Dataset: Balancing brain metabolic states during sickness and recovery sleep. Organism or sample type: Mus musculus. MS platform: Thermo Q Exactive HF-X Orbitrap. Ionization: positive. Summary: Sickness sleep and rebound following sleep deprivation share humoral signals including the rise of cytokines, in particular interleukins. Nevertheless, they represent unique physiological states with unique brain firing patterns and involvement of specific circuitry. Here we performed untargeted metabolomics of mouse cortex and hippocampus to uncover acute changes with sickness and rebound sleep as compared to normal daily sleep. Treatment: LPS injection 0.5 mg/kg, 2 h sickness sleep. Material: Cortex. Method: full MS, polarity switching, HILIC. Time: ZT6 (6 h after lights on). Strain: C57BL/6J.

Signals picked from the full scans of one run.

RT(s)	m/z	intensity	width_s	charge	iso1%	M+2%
981	243.9806	9.5e5	18	-	-	-
981	176.8937	4.1e5	7	-	-	-
981	516.6975	2.5e5	10	-	-	-
982	504.6623	4.4e5	14	-	-	-
982	466.7067	3.0e5	15	-	-	-
983	198.9228	4.7e5	19	-	-	-
983	690.6632	3.4e5	14	-	-	-
983	560.6287	2.6e5	14	-	-	-
983	506.6605	2.6e5	15	-	-	-
984	366.7503	1.2e6	16	-	-	-
984	490.7509	6.8e5	17	-	-	-
984	590.7071	3.6e5	16	-	-	-
984	424.7145	2.5e5	11	-	-	-
985	328.7944	2.3e6	18	-	-	-
985	390.7947	8.2e5	18	-	-	-
985	422.7165	5.0e5	16	-	-	-
985	368.7484	4.0e5	16	-	-	-
985	492.7488	3.1e5	14	-	-	-
985	428.7507	3.1e5	17	-	-	-
985	628.6631	2.5e5	14	-	-	-
985	392.7927	2.4e5	17	-	-	-
986	290.8386	4.3e6	20	-	-	-
986	171.1128	2.1e6	18	-	-	-
986	330.7925	6.0e5	19	-	-	-
986	642.6704	3.6e5	10	-	-	-
988	542.7142	8.7e5	8	-	-	-
988	292.8367	8.3e5	20	-	-	-
988	350.7764	5.0e5	10	-	-	-
988	544.7121	3.3e5	8	-	-	-
989	504.7583	1.4e6	8	-	-	-
989	312.8205	9.3e5	10	-	-	-
989	506.7563	3.9e5	8	-	-	-
989	718.6779	3.5e5	7	-	-	-
990	114.0662	2.5e6	14	-	-	-
990	466.8025	1.9e6	9	-	-	-
990	274.8647	1.7e6	10	-	-	-
990	488.7843	9.6e5	8	-	-	-
990	680.7220	5.8e5	7	-	-	-
990	526.7402	5.7e5	8	-	-	-
990	468.8003	3.8e5	9	-	-	-
990	756.6339	2.9e5	7	-	-	-
991	428.8466	2.8e6	10	-	-	-
991	642.7662	8.1e5	8	-	-	-
991	664.7481	5.0e5	8	-	-	-
991	702.7042	4.1e5	6	-	-	-
991	430.8444	3.3e5	10	-	-	-
991	296.8466	2.7e5	9	-	-	-
991	856.6856	2.3e5	7	-	-	-
992	450.8284	1.3e6	10	-	-	-
992	216.9252	8.6e5	36	-	-	-
992	818.7298	2.9e5	7	-	-	-
993	236.9089	2.9e6	15	-	-	-
993	604.8103	1.0e6	11	-	-	-
993	626.7923	8.4e5	10	-	-	-
993	472.8102	4.0e5	9	-	-	-
993	802.7563	3.3e5	11	-	-	-
994	412.8726	2.2e6	18	-	-	-
994	434.8546	5.9e5	15	-	-	-
994	258.8908	4.6e5	12	-	-	-
994	780.7740	3.7e5	11	-	-	-
995	194.0845	4.1e6	25	-	-	-
995	122.0811	2.7e6	11	-	-	-
995	390.8906	2.7e6	34	-	-	-
995	588.8364	1.4e6	23	-	-	-
995	610.8184	4.9e5	17	-	-	-
995	212.0889	3.7e5	15	-	-	-
998	135.1015	2.6e6	24	-	-	-
998	220.9351	1.0e6	36	-	-	-
998	764.8009	5.4e5	29	-	-	-
998	234.0770	2.8e5	27	-	-	-
999	566.8546	1.3e6	35	-	-	-
999	396.8987	9.8e5	46	-	-	-
999	742.8183	7.4e5	45	-	-	-
999	786.7829	2.7e5	16	-	-	-
1000	940.7646	2.4e5	21	-	-	-
1001	98.9842	9.5e5	26	-	-	-
1002	124.0968	2.4e6	11	-	-	-
1002	178.9754	9.5e5	56	-	-	-
1002	748.8275	4.7e5	52	-	-	-
1002	212.1010	3.8e5	16	-	-	-
1003	171.1128	2.5e6	17	-	-	-
1003	86.0600	1.2e6	218	-	-	-
1004	176.9517	6.2e5	19	-	-	-
1004	176.9653	4.0e5	8	-	-	-
1004	212.0891	3.7e5	12	-	-	-
1004	590.8001	3.2e5	34	-	-	-
1007	122.0811	2.8e6	14	-	-	-
1009	374.9168	4.8e6	150	-	-	-
1009	132.1019	2.2e6	17	-	-	-
1009	124.0968	2.2e6	5	-	-	-
1010	572.8625	8.5e5	60	-	-	-
1010	176.9900	6.5e5	24	-	-	-
1010	352.9223	2.4e5	15	-	-	-
1011	176.9665	6.0e5	28	-	-	-
1011	193.9754	2.4e5	44	-	-	-
1012	98.9842	1.0e6	18	-	-	-
1012	124.0870	9.2e5	50	-	-	-
1014	217.9977	3.6e6	32	-	-	-
1015	124.0968	2.1e6	10	-	-	-
1016	194.0845	4.9e6	16	-	-	-
